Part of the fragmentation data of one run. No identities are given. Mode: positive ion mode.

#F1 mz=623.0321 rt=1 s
picco 623.0306: 100,
picco 558.0177: 31,
picco 541.0055: 19,
picco 540.0050: 83,
picco 479.0039: 10,
picco 477.9898: 52,
picco 475.9977: 8,
picco 455.9853: 13,
picco 413.9761: 10,
picco 393.9708: 18,
picco 370.9564: 8,
picco 336.9443: 7,
picco 289.9412: 11,
picco 168.0003: 8

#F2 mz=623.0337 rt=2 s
picco 623.0312: 100,
picco 559.0134: 10,
picco 558.0180: 28,
picco 541.0068: 17,
picco 540.0076: 98,
picco 477.9868: 46,
picco 475.9966: 23,
picco 455.9874: 20,
picco 415.9725: 18,
picco 413.9789: 15,
picco 393.9698: 25,
picco 331.9509: 16,
picco 289.9383: 19,
picco 125.9913: 11

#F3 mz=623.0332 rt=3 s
picco 623.0309: 100,
picco 558.0179: 28,
picco 541.0092: 14,
picco 540.0065: 65,
picco 477.9877: 38,
picco 475.9894: 17,
picco 455.9856: 14,
picco 415.9744: 17,
picco 413.9770: 11,
picco 393.9720: 26,
picco 373.9695: 10,
picco 353.9555: 9,
picco 331.9566: 10,
picco 287.9456: 11

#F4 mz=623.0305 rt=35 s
picco 623.0296: 100,
picco 558.0165: 38,
picco 541.0098: 12,
picco 540.0056: 88,
picco 478.9868: 12,
picco 477.9892: 48,
picco 475.9930: 23,
picco 415.9688: 15,
picco 413.9739: 15,
picco 393.9679: 27,
picco 373.9663: 12,
picco 353.9538: 10,
picco 351.9591: 15,
picco 331.9527: 18

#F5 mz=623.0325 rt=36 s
picco 623.0318: 86,
picco 558.0162: 39,
picco 541.0087: 14,
picco 540.0054: 100,
picco 494.0066: 15,
picco 477.9897: 42,
picco 475.9937: 17,
picco 455.9889: 20,
picco 415.9746: 11,
picco 413.9793: 15,
picco 393.9730: 19,
picco 351.9576: 16,
picco 331.9551: 12,
picco 290.9236: 10

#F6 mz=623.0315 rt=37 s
picco 623.0309: 100,
picco 558.0176: 32,
picco 541.0109: 25,
picco 540.0065: 88,
picco 477.9892: 42,
picco 475.9980: 26,
picco 455.9866: 51,
picco 415.9743: 30,
picco 413.9798: 28,
picco 351.9625: 11,
picco 331.9555: 13,
picco 329.9530: 11,
picco 287.9467: 10,
picco 269.9343: 13

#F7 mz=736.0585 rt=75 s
picco 683.2528: 14,
picco 647.7690: 11,
picco 645.0105: 12,
picco 644.0106: 100,
picco 612.5424: 11,
picco 568.7367: 17,
picco 568.2580: 14,
picco 541.1337: 11,
picco 421.9452: 12,
picco 398.2650: 14,
picco 265.0300: 15,
picco 244.0519: 10,
picco 227.0824: 13,
picco 115.0398: 12

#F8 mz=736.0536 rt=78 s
picco 646.0449: 6,
picco 645.0143: 13,
picco 644.0100: 100,
picco 624.8839: 8,
picco 623.0367: 7,
picco 588.8507: 12,
picco 557.9464: 8,
picco 511.7769: 9,
picco 502.9160: 7,
picco 404.0379: 9,
picco 223.0559: 9,
picco 161.0557: 9,
picco 158.9210: 10,
picco 115.0408: 15

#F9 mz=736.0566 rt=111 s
picco 645.0119: 8,
picco 644.0905: 10,
picco 644.0099: 100,
picco 642.2705: 12,
picco 533.1491: 8,
picco 470.8988: 10,
picco 452.8418: 9,
picco 446.0233: 12,
picco 437.8831: 11,
picco 426.0421: 8,
picco 239.0375: 12,
picco 211.0524: 12,
picco 169.0976: 9,
picco 115.0368: 11

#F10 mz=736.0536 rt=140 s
picco 648.5236: 8,
picco 646.0022: 8,
picco 645.0157: 23,
picco 644.0117: 100,
picco 577.7801: 8,
picco 568.9647: 8,
picco 567.8983: 10,
picco 552.9200: 8,
picco 467.9412: 10,
picco 436.9937: 11,
picco 381.0208: 7,
picco 328.8427: 9,
picco 152.0579: 10,
picco 115.0339: 8

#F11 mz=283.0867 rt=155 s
picco 239.0347: 13,
picco 236.1330: 13,
picco 217.1431: 14,
picco 215.1208: 14,
picco 196.9717: 16,
picco 187.9871: 15,
picco 184.1071: 13,
picco 175.1191: 14,
picco 137.0658: 23,
picco 137.0450: 15,
picco 136.0611: 100,
picco 136.0338: 20,
picco 112.0473: 12,
picco 97.0819: 19

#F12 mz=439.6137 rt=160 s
picco 230.1114: 9,
picco 227.0986: 11,
picco 216.0865: 17,
picco 152.0558: 17,
picco 143.0804: 5,
picco 138.0697: 5,
picco 137.0657: 5,
picco 136.0621: 100,
picco 135.0312: 7,
picco 127.0499: 21,
picco 112.9919: 5,
picco 112.0503: 8,
picco 89.0767: 5,
picco 46.0101: 5

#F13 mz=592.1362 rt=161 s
picco 492.0673: 19,
picco 425.0608: 23,
picco 345.0494: 16,
picco 275.1469: 18,
picco 244.1315: 16,
picco 232.0773: 15,
picco 216.0859: 37,
picco 174.0473: 14,
picco 152.0562: 35,
picco 136.0615: 100,
picco 131.0422: 16,
picco 126.0647: 20,
picco 112.0507: 56,
picco 81.0369: 15

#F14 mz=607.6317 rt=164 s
picco 492.0595: 17,
picco 332.0777: 14,
picco 271.1259: 14,
picco 254.1570: 14,
picco 241.0797: 14,
picco 232.0823: 23,
picco 216.0867: 29,
picco 168.0499: 14,
picco 152.0573: 99,
picco 137.0712: 13,
picco 136.0621: 100,
picco 134.0333: 13,
picco 115.0637: 14,
picco 112.0488: 27

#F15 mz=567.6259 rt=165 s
picco 521.2185: 16,
picco 454.2347: 19,
picco 385.0897: 17,
picco 332.0772: 19,
picco 290.0552: 31,
picco 248.0715: 16,
picco 193.0768: 31,
picco 192.0752: 40,
picco 161.0568: 18,
picco 149.0260: 17,
picco 137.0673: 25,
picco 136.0620: 64,
picco 112.0507: 100,
picco 84.0777: 16

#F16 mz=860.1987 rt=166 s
picco 860.1867: 11,
picco 725.1360: 10,
picco 636.1085: 11,
picco 426.0749: 11,
picco 425.0728: 9,
picco 403.1024: 13,
picco 305.0526: 26,
picco 207.0740: 13,
picco 161.0579: 26,
picco 137.0670: 16,
picco 136.0624: 100,
picco 127.0500: 8,
picco 119.0357: 12,
picco 112.0536: 9

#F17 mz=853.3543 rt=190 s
picco 850.5517: 15,
picco 740.1276: 15,
picco 691.8320: 17,
picco 650.2147: 14,
picco 644.0068: 20,
picco 628.7756: 17,
picco 591.2648: 14,
picco 562.0293: 17,
picco 447.1712: 16,
picco 408.1884: 19,
picco 407.1896: 100,
picco 354.1481: 14,
picco 300.1178: 19,
picco 155.0800: 17

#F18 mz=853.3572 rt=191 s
picco 853.3660: 13,
picco 835.3470: 13,
picco 646.2921: 17,
picco 644.0085: 24,
picco 578.5439: 11,
picco 424.2469: 12,
picco 408.1911: 26,
picco 407.1901: 100,
picco 405.7096: 11,
picco 389.1730: 14,
picco 311.1213: 11,
picco 231.1407: 12,
picco 147.0741: 11,
picco 134.0355: 12

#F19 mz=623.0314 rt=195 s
picco 623.0294: 100,
picco 558.0151: 42,
picco 540.0057: 98,
picco 477.9905: 43,
picco 475.9898: 21,
picco 455.9901: 13,
picco 416.9602: 13,
picco 415.9737: 17,
picco 413.9763: 11,
picco 393.9747: 16,
picco 331.9527: 16,
picco 289.9425: 12,
picco 269.9355: 12,
picco 125.9916: 14

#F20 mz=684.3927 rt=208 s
picco 622.0437: 22,
picco 586.1812: 15,
picco 365.2508: 14,
picco 357.2269: 15,
picco 356.2146: 36,
picco 343.8690: 15,
picco 244.1294: 24,
picco 243.1335: 100,
picco 231.1225: 19,
picco 230.1124: 100,
picco 227.1717: 16,
picco 201.1223: 15,
picco 199.1874: 17,
picco 86.0615: 15

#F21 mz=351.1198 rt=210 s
picco 324.2228: 6,
picco 217.1399: 6,
picco 202.1059: 11,
picco 191.0807: 6,
picco 185.1360: 6,
picco 166.9972: 6,
picco 161.0469: 7,
picco 160.0432: 100,
picco 143.0934: 10,
picco 142.0330: 9,
picco 121.0634: 6,
picco 120.0790: 6,
picco 114.0371: 28,
picco 113.1292: 5

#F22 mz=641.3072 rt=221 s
picco 534.2607: 39,
picco 513.0322: 37,
picco 455.2251: 100,
picco 447.2414: 47,
picco 419.2346: 46,
picco 364.9127: 40,
picco 354.2828: 39,
picco 344.1713: 39,
picco 255.8902: 48,
picco 249.1242: 38,
picco 244.0921: 43,
picco 217.0727: 39,
picco 205.0950: 53,
picco 129.0700: 44

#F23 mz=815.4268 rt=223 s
picco 815.4310: 17,
picco 692.8367: 18,
picco 532.2837: 19,
picco 531.2915: 28,
picco 530.2841: 100,
picco 355.2191: 25,
picco 355.0655: 19,
picco 318.1087: 17,
picco 262.0997: 17,
picco 204.0932: 27,
picco 178.1494: 16,
picco 170.1359: 25,
picco 136.0871: 16,
picco 117.0424: 16

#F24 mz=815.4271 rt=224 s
picco 791.6235: 12,
picco 668.3832: 14,
picco 531.2837: 46,
picco 530.2819: 100,
picco 482.2756: 15,
picco 470.2398: 12,
picco 383.2274: 15,
picco 355.2339: 17,
picco 337.2074: 12,
picco 269.1493: 13,
picco 204.1073: 15,
picco 197.1241: 18,
picco 187.1105: 15,
picco 187.0762: 16

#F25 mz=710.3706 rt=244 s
picco 706.3114: 18,
picco 678.3093: 24,
picco 657.8399: 18,
picco 645.3624: 23,
picco 576.2988: 19,
picco 559.0170: 22,
picco 536.2787: 33,
picco 525.7803: 18,
picco 462.2729: 19,
picco 449.2399: 42,
picco 444.1360: 21,
picco 253.1168: 100,
picco 197.1361: 18,
picco 120.0795: 33

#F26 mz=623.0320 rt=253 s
picco 623.0311: 100,
picco 558.0167: 39,
picco 541.0085: 26,
picco 540.0072: 93,
picco 477.9895: 44,
picco 475.9971: 32,
picco 456.9915: 10,
picco 455.9871: 21,
picco 393.9689: 19,
picco 351.9591: 16,
picco 329.9592: 15,
picco 289.9401: 14,
picco 269.9312: 11,
picco 247.9316: 11

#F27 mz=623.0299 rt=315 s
picco 623.0324: 100,
picco 558.0148: 20,
picco 541.0059: 9,
picco 540.0059: 58,
picco 477.9881: 47,
picco 475.9951: 15,
picco 455.9863: 17,
picco 415.9673: 13,
picco 393.9698: 9,
picco 351.9602: 9,
picco 349.9719: 8,
picco 333.9500: 8,
picco 331.9527: 12,
picco 290.9265: 8

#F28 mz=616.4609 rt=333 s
picco 599.4445: 90,
picco 558.0092: 100,
picco 383.1262: 83,
picco 327.9308: 83,
picco 316.8629: 73,
picco 277.1521: 92,
picco 233.1791: 79,
picco 219.1394: 70,
picco 218.1283: 76,
picco 195.0290: 74,
picco 147.0934: 81,
picco 120.0028: 74,
picco 117.0955: 92,
picco 99.0840: 99

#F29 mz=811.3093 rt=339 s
picco 598.7900: 8,
picco 590.6985: 7,
picco 427.1367: 8,
picco 426.1367: 19,
picco 425.1343: 100,
picco 409.1581: 25,
picco 357.1732: 9,
picco 344.6654: 7,
picco 328.1466: 7,
picco 323.6573: 7,
picco 219.1187: 7,
picco 207.9936: 6,
picco 197.0858: 7,
picco 184.0772: 7

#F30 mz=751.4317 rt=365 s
picco 446.4566: 5,
picco 439.1967: 11,
picco 438.4224: 5,
picco 438.1981: 41,
picco 437.1922: 100,
picco 339.1782: 5,
picco 338.2374: 5,
picco 337.2362: 7,
picco 335.2173: 6,
picco 248.1027: 5,
picco 199.1736: 5,
picco 185.0769: 5,
picco 153.1211: 5,
picco 119.1270: 4

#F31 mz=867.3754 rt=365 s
picco 605.5457: 4,
picco 456.1683: 4,
picco 455.1691: 11,
picco 454.1707: 37,
picco 453.2436: 4,
picco 453.2291: 3,
picco 453.1676: 100,
picco 452.1031: 3,
picco 451.3168: 3,
picco 439.1995: 4,
picco 437.1929: 17,
picco 425.3702: 3,
picco 119.0858: 6,
picco 105.0318: 3

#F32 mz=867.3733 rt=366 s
picco 714.9444: 2,
picco 605.5695: 2,
picco 456.1730: 6,
picco 455.1667: 8,
picco 454.1717: 28,
picco 453.2435: 3,
picco 453.1673: 100,
picco 438.1938: 5,
picco 437.1930: 14,
picco 415.2138: 3,
picco 311.2584: 2,
picco 258.1466: 3,
picco 210.2332: 2,
picco 119.0869: 2

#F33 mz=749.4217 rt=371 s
picco 605.5468: 7,
picco 540.0984: 8,
picco 440.1925: 12,
picco 439.1975: 16,
picco 438.1960: 59,
picco 437.1941: 100,
picco 407.8429: 8,
picco 397.1748: 7,
picco 339.1999: 8,
picco 335.2213: 13,
picco 295.1504: 7,
picco 258.8146: 7,
picco 231.0775: 8,
picco 149.0067: 7

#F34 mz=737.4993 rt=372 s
picco 737.5012: 93,
picco 734.4764: 11,
picco 644.0132: 22,
picco 639.8450: 11,
picco 536.9245: 9,
picco 438.1994: 39,
picco 437.1928: 100,
picco 419.2544: 9,
picco 369.2508: 10,
picco 324.1421: 11,
picco 217.0434: 13,
picco 184.0719: 17,
picco 119.0856: 13,
picco 115.0348: 20

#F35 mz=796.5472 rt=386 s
picco 796.5463: 100,
picco 630.6915: 19,
picco 629.1797: 18,
picco 617.2549: 17,
picco 582.9517: 16,
picco 497.0445: 25,
picco 470.2572: 17,
picco 437.1929: 16,
picco 371.1556: 18,
picco 337.2076: 14,
picco 289.9417: 16,
picco 266.2579: 14,
picco 228.9851: 14,
picco 118.0921: 17

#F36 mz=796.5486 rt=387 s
picco 796.5544: 100,
picco 794.4841: 31,
picco 681.0409: 21,
picco 656.5511: 21,
picco 611.2589: 26,
picco 478.3223: 21,
picco 452.1613: 23,
picco 451.1896: 31,
picco 378.9937: 21,
picco 378.0693: 27,
picco 352.8177: 22,
picco 328.7666: 26,
picco 251.0765: 22,
picco 142.0244: 27

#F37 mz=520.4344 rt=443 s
picco 518.3369: 11,
picco 502.2434: 10,
picco 469.1976: 11,
picco 341.3075: 14,
picco 320.8780: 11,
picco 301.1435: 17,
picco 242.2828: 60,
picco 213.8167: 14,
picco 184.0721: 100,
picco 170.9953: 13,
picco 124.9970: 32,
picco 104.1079: 26,
picco 93.0730: 11,
picco 86.0948: 12

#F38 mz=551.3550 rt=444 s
picco 551.3550: 100,
picco 479.2098: 13,
picco 405.3137: 12,
picco 339.2842: 12,
picco 338.1208: 14,
picco 218.1255: 13,
picco 199.0949: 16,
picco 183.0971: 11,
picco 182.0495: 15,
picco 172.0757: 13,
picco 124.1118: 14,
picco 122.1267: 15,
picco 97.1015: 13,
picco 84.0833: 16

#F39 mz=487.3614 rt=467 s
picco 487.3581: 100,
picco 483.4576: 8,
picco 461.7693: 11,
picco 434.3172: 11,
picco 399.0628: 10,
picco 369.2395: 10,
picco 250.1797: 9,
picco 227.1389: 11,
picco 215.1121: 8,
picco 197.1168: 10,
picco 186.1167: 11,
picco 164.9233: 8,
picco 121.0635: 13,
picco 101.8496: 8

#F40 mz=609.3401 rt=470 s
picco 609.3373: 100,
picco 467.3756: 17,
picco 419.2719: 8,
picco 352.1521: 8,
picco 314.9097: 10,
picco 311.2583: 8,
picco 309.1405: 8,
picco 305.2557: 8,
picco 198.1482: 9,
picco 184.0732: 15,
picco 175.0693: 9,
picco 128.9505: 8,
picco 115.0873: 12,
picco 104.1069: 8

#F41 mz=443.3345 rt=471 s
picco 443.3346: 100,
picco 441.3056: 11,
picco 440.4099: 8,
picco 341.3241: 23,
picco 340.3184: 8,
picco 333.1430: 11,
picco 327.7048: 13,
picco 284.2633: 9,
picco 283.2558: 9,
picco 168.0734: 8,
picco 163.0119: 8,
picco 159.0717: 9,
picco 107.0893: 10,
picco 102.0934: 9

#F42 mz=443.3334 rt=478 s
picco 443.3327: 100,
picco 441.4263: 6,
picco 441.3720: 7,
picco 410.2635: 6,
picco 340.3116: 7,
picco 303.2134: 8,
picco 261.1289: 6,
picco 259.0579: 6,
picco 246.1403: 6,
picco 245.1495: 5,
picco 199.1231: 7,
picco 184.0749: 9,
picco 127.0344: 7,
picco 123.1173: 7

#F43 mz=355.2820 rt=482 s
picco 355.2830: 100,
picco 322.8146: 13,
picco 265.2731: 11,
picco 264.2733: 11,
picco 207.1721: 9,
picco 185.0742: 11,
picco 161.1366: 14,
picco 133.0641: 11,
picco 127.0546: 10,
picco 126.0037: 13,
picco 125.0038: 15,
picco 111.0627: 12,
picco 103.0569: 11,
picco 80.9505: 10

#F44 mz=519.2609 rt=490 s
picco 519.2636: 100,
picco 516.3158: 11,
picco 425.4110: 9,
picco 363.1761: 9,
picco 308.1066: 9,
picco 295.2254: 12,
picco 252.0478: 14,
picco 247.2330: 9,
picco 240.0285: 11,
picco 209.1337: 10,
picco 194.9959: 14,
picco 193.0770: 9,
picco 191.0714: 10,
picco 184.0775: 11

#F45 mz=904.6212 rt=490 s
picco 904.6116: 15,
picco 803.5933: 13,
picco 786.6207: 13,
picco 647.1725: 17,
picco 619.1729: 13,
picco 575.5110: 14,
picco 530.2255: 13,
picco 327.2747: 14,
picco 326.2736: 20,
picco 325.9866: 18,
picco 325.2716: 100,
picco 261.1642: 15,
picco 255.1247: 17,
picco 87.0424: 18

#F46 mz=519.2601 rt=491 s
picco 519.2571: 100,
picco 495.2693: 8,
picco 411.0531: 8,
picco 405.3140: 10,
picco 391.4476: 9,
picco 363.1722: 20,
picco 340.1968: 8,
picco 307.1007: 15,
picco 251.0519: 12,
picco 222.0479: 10,
picco 189.0681: 10,
picco 185.0769: 10,
picco 111.0460: 9,
picco 95.0867: 12

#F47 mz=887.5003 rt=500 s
picco 627.5367: 22,
picco 590.3419: 25,
picco 464.3141: 20,
picco 462.3030: 15,
picco 422.3411: 18,
picco 326.2736: 20,
picco 325.2712: 100,
picco 314.8668: 18,
picco 311.2560: 88,
picco 283.9879: 15,
picco 283.0189: 38,
picco 246.8609: 15,
picco 199.0051: 15,
picco 182.0575: 18

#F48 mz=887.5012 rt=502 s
picco 627.5408: 21,
picco 461.2659: 18,
picco 339.2912: 22,
picco 326.2750: 20,
picco 325.2735: 71,
picco 313.2734: 21,
picco 311.2575: 100,
picco 283.0182: 20,
picco 266.1701: 16,
picco 188.0987: 15,
picco 185.0711: 15,
picco 164.9308: 15,
picco 149.1303: 15,
picco 87.0453: 15

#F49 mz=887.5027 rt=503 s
picco 882.5948: 15,
picco 628.3920: 14,
picco 627.5227: 20,
picco 339.2877: 19,
picco 326.2827: 39,
picco 325.2719: 100,
picco 311.2560: 41,
picco 283.0191: 22,
picco 184.0666: 16,
picco 181.8430: 13,
picco 157.1243: 14,
picco 142.0244: 14,
picco 126.0459: 13,
picco 123.1194: 14

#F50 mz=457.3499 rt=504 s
picco 457.3480: 100,
picco 378.3214: 12,
picco 310.3092: 14,
picco 252.9863: 13,
picco 200.0685: 9,
picco 184.0670: 9,
picco 168.0888: 13,
picco 144.0841: 10,
picco 137.0584: 9,
picco 132.9541: 13,
picco 128.0672: 11,
picco 121.0637: 11,
picco 118.0663: 10,
picco 115.0490: 9

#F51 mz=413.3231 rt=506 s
picco 413.3214: 100,
picco 340.3067: 11,
picco 320.8781: 10,
picco 283.2576: 11,
picco 264.2748: 10,
picco 217.0993: 12,
picco 202.1076: 13,
picco 201.1253: 9,
picco 184.0700: 20,
picco 121.1052: 12,
picco 119.0511: 9,
picco 105.0664: 12,
picco 93.0719: 9,
picco 89.0656: 11

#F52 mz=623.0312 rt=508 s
picco 623.0303: 100,
picco 607.5430: 17,
picco 605.6049: 12,
picco 540.0105: 26,
picco 431.3189: 12,
picco 370.3036: 16,
picco 369.3124: 53,
picco 351.3010: 36,
picco 349.2833: 13,
picco 305.2415: 13,
picco 264.2664: 12,
picco 184.0697: 24,
picco 141.0672: 20,
picco 115.0902: 20

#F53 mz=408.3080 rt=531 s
picco 406.3231: 43,
picco 283.8041: 55,
picco 279.1830: 50,
picco 264.2704: 91,
picco 264.0215: 45,
picco 250.1748: 43,
picco 195.0976: 46,
picco 184.0747: 100,
picco 183.0945: 50,
picco 182.0863: 98,
picco 164.1024: 46,
picco 125.0061: 48,
picco 93.0757: 41,
picco 89.0562: 43

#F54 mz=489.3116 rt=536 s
picco 489.3103: 100,
picco 487.3618: 11,
picco 450.0755: 8,
picco 449.7972: 8,
picco 433.3628: 10,
picco 379.1830: 9,
picco 347.2761: 8,
picco 333.2657: 9,
picco 324.1727: 14,
picco 276.1669: 8,
picco 269.2667: 9,
picco 195.0096: 8,
picco 168.1014: 8,
picco 95.0846: 10

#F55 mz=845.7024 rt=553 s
picco 843.6861: 9,
picco 843.5152: 8,
picco 662.6148: 11,
picco 661.6135: 11,
picco 622.4017: 7,
picco 581.5509: 7,
picco 577.2827: 7,
picco 369.0598: 7,
picco 305.9778: 14,
picco 184.0726: 100,
picco 146.9802: 7,
picco 137.0604: 7,
picco 134.0886: 7,
picco 121.1007: 7

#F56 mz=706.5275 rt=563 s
picco 706.5370: 6,
picco 670.5251: 4,
picco 565.5132: 13,
picco 564.5038: 12,
picco 563.5031: 32,
picco 562.4913: 4,
picco 325.2762: 4,
picco 233.1727: 8,
picco 185.0737: 6,
picco 184.0734: 100,
picco 175.1352: 8,
picco 124.9992: 6,
picco 117.0892: 8,
picco 115.0754: 5

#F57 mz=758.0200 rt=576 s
picco 758.0275: 7,
picco 755.5549: 8,
picco 661.6147: 9,
picco 617.5447: 10,
picco 255.1595: 9,
picco 244.1687: 9,
picco 242.2779: 9,
picco 215.1422: 7,
picco 186.1247: 8,
picco 185.0766: 11,
picco 184.1055: 9,
picco 184.0740: 100,
picco 164.0057: 9,
picco 117.0930: 6

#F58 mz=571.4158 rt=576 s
picco 571.4210: 100,
picco 504.3392: 10,
picco 487.1931: 11,
picco 403.2050: 27,
picco 373.3187: 11,
picco 347.1948: 13,
picco 292.1290: 12,
picco 284.2983: 12,
picco 253.1661: 14,
picco 222.1484: 11,
picco 182.1515: 11,
picco 173.1020: 10,
picco 133.0983: 11,
picco 133.0777: 10

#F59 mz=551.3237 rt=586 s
picco 551.3239: 100,
picco 497.2698: 8,
picco 457.2900: 9,
picco 351.3328: 8,
picco 319.2912: 9,
picco 319.1491: 8,
picco 295.2320: 9,
picco 282.2809: 9,
picco 272.1806: 9,
picco 265.2718: 18,
picco 264.2679: 15,
picco 252.2662: 13,
picco 186.1272: 9,
picco 163.9112: 9

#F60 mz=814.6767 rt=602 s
picco 796.6634: 5,
picco 635.6197: 5,
picco 634.6128: 7,
picco 618.6234: 4,
picco 616.5999: 12,
picco 605.6101: 4,
picco 370.3777: 5,
picco 266.2793: 4,
picco 265.2649: 7,
picco 264.2706: 13,
picco 252.2680: 5,
picco 207.9975: 5,
picco 185.0769: 7,
picco 184.0731: 100

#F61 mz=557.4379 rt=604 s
picco 557.4371: 100,
picco 554.4961: 8,
picco 554.2808: 8,
picco 494.3051: 8,
picco 457.2997: 8,
picco 427.3731: 10,
picco 416.3454: 8,
picco 265.2826: 10,
picco 264.2669: 9,
picco 239.0778: 7,
picco 213.8574: 7,
picco 204.1346: 8,
picco 168.1015: 7,
picco 123.1195: 7

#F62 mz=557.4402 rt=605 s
picco 557.4399: 100,
picco 537.3577: 14,
picco 457.2970: 18,
picco 445.2373: 11,
picco 383.3207: 11,
picco 282.2688: 13,
picco 265.2696: 23,
picco 257.2212: 13,
picco 212.0298: 11,
picco 158.1301: 12,
picco 146.0658: 11,
picco 133.0822: 12,
picco 101.0718: 13,
picco 87.0454: 15

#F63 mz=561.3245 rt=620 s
picco 561.3219: 53,
picco 559.5201: 37,
picco 559.3798: 66,
picco 419.2311: 21,
picco 363.1696: 44,
picco 327.3346: 42,
picco 310.3085: 100,
picco 309.3147: 33,
picco 299.3044: 34,
picco 282.2785: 80,
picco 281.2932: 19,
picco 255.1750: 15,
picco 153.0101: 15,
picco 92.0561: 16

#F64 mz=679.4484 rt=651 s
picco 679.4504: 20,
picco 677.5943: 25,
picco 677.4160: 43,
picco 662.4436: 28,
picco 661.4380: 50,
picco 631.4005: 19,
picco 607.3812: 21,
picco 606.3676: 30,
picco 605.3725: 100,
picco 551.3278: 26,
picco 550.3094: 32,
picco 549.3120: 72,
picco 495.2647: 33,
picco 348.9928: 21

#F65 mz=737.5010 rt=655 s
picco 735.4498: 50,
picco 695.4619: 22,
picco 679.4400: 23,
picco 641.5605: 12,
picco 624.3934: 15,
picco 623.3901: 31,
picco 597.4673: 12,
picco 575.4970: 18,
picco 501.3122: 13,
picco 385.2029: 13,
picco 185.0764: 14,
picco 184.0741: 100,
picco 164.0064: 44,
picco 137.1329: 13

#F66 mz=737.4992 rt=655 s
picco 735.4654: 36,
picco 734.5749: 13,
picco 698.4765: 15,
picco 679.4542: 14,
picco 623.3839: 26,
picco 599.4966: 20,
picco 597.4828: 14,
picco 577.5252: 19,
picco 185.0736: 27,
picco 184.0733: 100,
picco 164.0088: 16,
picco 146.9852: 19,
picco 145.9964: 12,
picco 117.0912: 12

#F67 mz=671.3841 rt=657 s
picco 671.3835: 100,
picco 668.6027: 11,
picco 577.5228: 11,
picco 571.4575: 11,
picco 553.3841: 21,
picco 550.4820: 11,
picco 341.3384: 14,
picco 253.1982: 13,
picco 238.2245: 10,
picco 210.1183: 12,
picco 177.1747: 14,
picco 155.1103: 14,
picco 123.1219: 14,
picco 87.0456: 17

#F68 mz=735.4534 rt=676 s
picco 735.4599: 61,
picco 615.4948: 12,
picco 597.4874: 24,
picco 593.5409: 15,
picco 592.5418: 18,
picco 591.5301: 19,
picco 590.5193: 13,
picco 497.2738: 23,
picco 184.1104: 15,
picco 184.0738: 100,
picco 164.0083: 33,
picco 136.0620: 12,
picco 118.0968: 12,
picco 57.0311: 11

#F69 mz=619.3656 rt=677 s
picco 619.3646: 100,
picco 558.0159: 36,
picco 540.0068: 64,
picco 517.5271: 42,
picco 477.9888: 31,
picco 477.0019: 32,
picco 475.9847: 30,
picco 416.9825: 33,
picco 264.2686: 69,
picco 263.1758: 33,
picco 262.2558: 68,
picco 250.2521: 33,
picco 219.1779: 40,
picco 106.0447: 41

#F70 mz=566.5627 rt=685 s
picco 564.5736: 17,
picco 563.3840: 21,
picco 546.5074: 15,
picco 327.3354: 21,
picco 311.3123: 27,
picco 310.3096: 59,
picco 299.3019: 46,
picco 295.1441: 16,
picco 283.2815: 29,
picco 282.2813: 79,
picco 281.2893: 18,
picco 264.2693: 100,
picco 158.9614: 27,
picco 107.9654: 14

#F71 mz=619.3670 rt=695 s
picco 619.3660: 100,
picco 579.4196: 28,
picco 558.0190: 25,
picco 540.0095: 50,
picco 478.9907: 24,
picco 475.9988: 31,
picco 415.9715: 27,
picco 413.9816: 20,
picco 331.9425: 18,
picco 282.2788: 19,
picco 268.9797: 19,
picco 264.2671: 21,
picco 262.2488: 22,
picco 242.2818: 18

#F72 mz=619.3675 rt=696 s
picco 619.3658: 67,
picco 617.5858: 25,
picco 617.3765: 22,
picco 616.6053: 25,
picco 573.3629: 29,
picco 559.5190: 26,
picco 540.0087: 100,
picco 507.2989: 21,
picco 413.9718: 26,
picco 395.9714: 27,
picco 264.2661: 31,
picco 262.2561: 29,
picco 250.2426: 20,
picco 139.0715: 22

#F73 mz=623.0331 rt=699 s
picco 623.0305: 95,
picco 621.5092: 43,
picco 621.3775: 56,
picco 619.3637: 36,
picco 607.5367: 52,
picco 569.8260: 32,
picco 545.0096: 43,
picco 387.3235: 36,
picco 370.3153: 41,
picco 369.3112: 54,
picco 351.2989: 88,
picco 308.2996: 44,
picco 186.1238: 33,
picco 115.0874: 100

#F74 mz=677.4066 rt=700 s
picco 677.4095: 100,
picco 675.4413: 9,
picco 674.7354: 10,
picco 674.6579: 18,
picco 647.4081: 12,
picco 537.5406: 10,
picco 516.1786: 9,
picco 415.3145: 11,
picco 377.3653: 10,
picco 369.3416: 10,
picco 310.3008: 10,
picco 239.0801: 9,
picco 138.0883: 9,
picco 115.0762: 10

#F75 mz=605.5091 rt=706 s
picco 605.5081: 100,
picco 603.5022: 9,
picco 603.4089: 15,
picco 576.9282: 10,
picco 566.3865: 9,
picco 530.3630: 10,
picco 505.7542: 9,
picco 474.3077: 10,
picco 366.1739: 8,
picco 324.2538: 14,
picco 323.2545: 61,
picco 250.9721: 8,
picco 177.1290: 9,
picco 158.9633: 9

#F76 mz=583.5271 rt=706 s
picco 531.3725: 13,
picco 530.5001: 8,
picco 530.3727: 45,
picco 475.3120: 13,
picco 474.3109: 100,
picco 419.2521: 15,
picco 418.2509: 36,
picco 362.1897: 13,
picco 265.2508: 32,
picco 247.2405: 15,
picco 181.1559: 9,
picco 163.1501: 7,
picco 121.0993: 9,
picco 97.1021: 9

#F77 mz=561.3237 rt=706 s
picco 561.3245: 100,
picco 559.5156: 67,
picco 559.3765: 99,
picco 558.4894: 21,
picco 557.4288: 18,
picco 556.4390: 18,
picco 529.5972: 17,
picco 515.3304: 37,
picco 501.3827: 19,
picco 427.3309: 16,
picco 376.9409: 19,
picco 310.3101: 16,
picco 206.1456: 19,
picco 114.0889: 20

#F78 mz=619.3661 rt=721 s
picco 619.3643: 100,
picco 617.5870: 40,
picco 558.0123: 26,
picco 540.0038: 69,
picco 415.9722: 23,
picco 415.3448: 20,
picco 375.4541: 21,
picco 371.9725: 20,
picco 352.9342: 17,
picco 289.9930: 19,
picco 289.9489: 23,
picco 282.2761: 22,
picco 269.9364: 19,
picco 115.0895: 17

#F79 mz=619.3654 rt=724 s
picco 619.3685: 100,
picco 573.3474: 42,
picco 571.4796: 23,
picco 540.0043: 66,
picco 478.0175: 24,
picco 477.9831: 34,
picco 475.9881: 29,
picco 457.9737: 27,
picco 455.9879: 23,
picco 415.9637: 24,
picco 341.2970: 24,
picco 292.3020: 24,
picco 291.2290: 25,
picco 125.0033: 28

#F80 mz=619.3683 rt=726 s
picco 619.3681: 100,
picco 617.4606: 44,
picco 540.6347: 24,
picco 539.9985: 34,
picco 531.4072: 20,
picco 489.2489: 20,
picco 477.9812: 19,
picco 412.1458: 21,
picco 357.2039: 22,
picco 281.7449: 21,
picco 262.2591: 22,
picco 205.1256: 23,
picco 182.9681: 23,
picco 87.0417: 24

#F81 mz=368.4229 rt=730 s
picco 368.4202: 100,
picco 340.2616: 12,
picco 325.3239: 10,
picco 324.3202: 22,
picco 287.0036: 8,
picco 267.1240: 8,
picco 244.2097: 6,
picco 189.1796: 9,
picco 185.8884: 10,
picco 119.0854: 13,
picco 109.0956: 10,
picco 105.0681: 10,
picco 84.0794: 14,
picco 81.0665: 10

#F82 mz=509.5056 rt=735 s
picco 371.1601: 16,
picco 303.2552: 15,
picco 300.2958: 12,
picco 295.1919: 13,
picco 284.2727: 15,
picco 283.2772: 39,
picco 282.2787: 48,
picco 274.2788: 12,
picco 271.3163: 16,
picco 254.2496: 100,
picco 227.2232: 13,
picco 183.1566: 16,
picco 136.0410: 14,
picco 123.1218: 17

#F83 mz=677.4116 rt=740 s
picco 677.4090: 100,
picco 675.8912: 20,
picco 674.6592: 17,
picco 641.4723: 24,
picco 577.5175: 15,
picco 561.5884: 17,
picco 491.2396: 17,
picco 448.9644: 15,
picco 387.2553: 18,
picco 247.2180: 20,
picco 216.0963: 17,
picco 173.0058: 19,
picco 157.0974: 17,
picco 115.0896: 18

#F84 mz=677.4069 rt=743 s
picco 677.4120: 100,
picco 674.4309: 14,
picco 673.5427: 13,
picco 636.9917: 13,
picco 591.5122: 13,
picco 581.4796: 13,
picco 440.2119: 13,
picco 374.8647: 17,
picco 337.1859: 16,
picco 322.1720: 13,
picco 264.2703: 12,
picco 233.2220: 16,
picco 233.1735: 19,
picco 137.0699: 13

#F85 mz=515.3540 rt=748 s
picco 515.3597: 100,
picco 512.5248: 24,
picco 469.4998: 14,
picco 469.3121: 23,
picco 447.2471: 15,
picco 425.3912: 13,
picco 425.2436: 12,
picco 346.2516: 17,
picco 328.7025: 12,
picco 308.0164: 13,
picco 285.1993: 14,
picco 257.2696: 17,
picco 256.2623: 24,
picco 139.0718: 12

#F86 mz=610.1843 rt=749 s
picco 415.0318: 22,
picco 400.9868: 54,
picco 356.0704: 55,
picco 355.0674: 100,
picco 344.9767: 26,
picco 300.0592: 28,
picco 299.0629: 25,
picco 285.0096: 88,
picco 281.0514: 25,
picco 266.9989: 34,
picco 239.0968: 41,
picco 221.0825: 43,
picco 149.0441: 29,
picco 115.0930: 23

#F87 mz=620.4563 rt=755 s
picco 618.6030: 23,
picco 618.4333: 13,
picco 575.4240: 13,
picco 573.3585: 13,
picco 561.5048: 31,
picco 560.5035: 100,
picco 539.9986: 18,
picco 515.3264: 14,
picco 477.9809: 14,
picco 391.9839: 13,
picco 351.9647: 12,
picco 351.3049: 25,
picco 209.0827: 15,
picco 115.0897: 13

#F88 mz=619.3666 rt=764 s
picco 619.3622: 100,
picco 558.0048: 19,
picco 540.0063: 28,
picco 506.4030: 20,
picco 498.1655: 21,
picco 477.9823: 20,
picco 329.1051: 31,
picco 319.3160: 19,
picco 267.9404: 20,
picco 263.0366: 22,
picco 165.0967: 23,
picco 156.1414: 25,
picco 135.1239: 22,
picco 115.0891: 24

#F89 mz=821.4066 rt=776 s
picco 819.6915: 11,
picco 735.4126: 10,
picco 687.4434: 19,
picco 686.5912: 13,
picco 686.4305: 41,
picco 685.5395: 13,
picco 685.4368: 100,
picco 537.3887: 12,
picco 203.1256: 11,
picco 200.1208: 16,
picco 166.0942: 11,
picco 162.0154: 11,
picco 158.0978: 15,
picco 156.1315: 18

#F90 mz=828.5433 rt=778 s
picco 769.4578: 10,
picco 763.6020: 12,
picco 762.4993: 14,
picco 761.4667: 10,
picco 670.2664: 11,
picco 649.5955: 10,
picco 184.0663: 10,
picco 167.1022: 27,
picco 166.0976: 100,
picco 165.1132: 37,
picco 163.1296: 10,
picco 143.1516: 10,
picco 136.0567: 11,
picco 124.0871: 18

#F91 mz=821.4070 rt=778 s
picco 687.6243: 16,
picco 686.4410: 47,
picco 686.3831: 17,
picco 685.4299: 100,
picco 537.3843: 19,
picco 460.7436: 16,
picco 448.3853: 18,
picco 374.2480: 15,
picco 231.1525: 16,
picco 200.1196: 21,
picco 162.1015: 16,
picco 158.0948: 35,
picco 158.0748: 16,
picco 157.1144: 19

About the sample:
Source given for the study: Homo sapiens
Instrument: maXis
Preparation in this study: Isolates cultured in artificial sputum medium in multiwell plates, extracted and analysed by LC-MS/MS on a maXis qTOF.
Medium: artificial sputum medium
Material: culture
Title: CF Strains ASM Media
Repository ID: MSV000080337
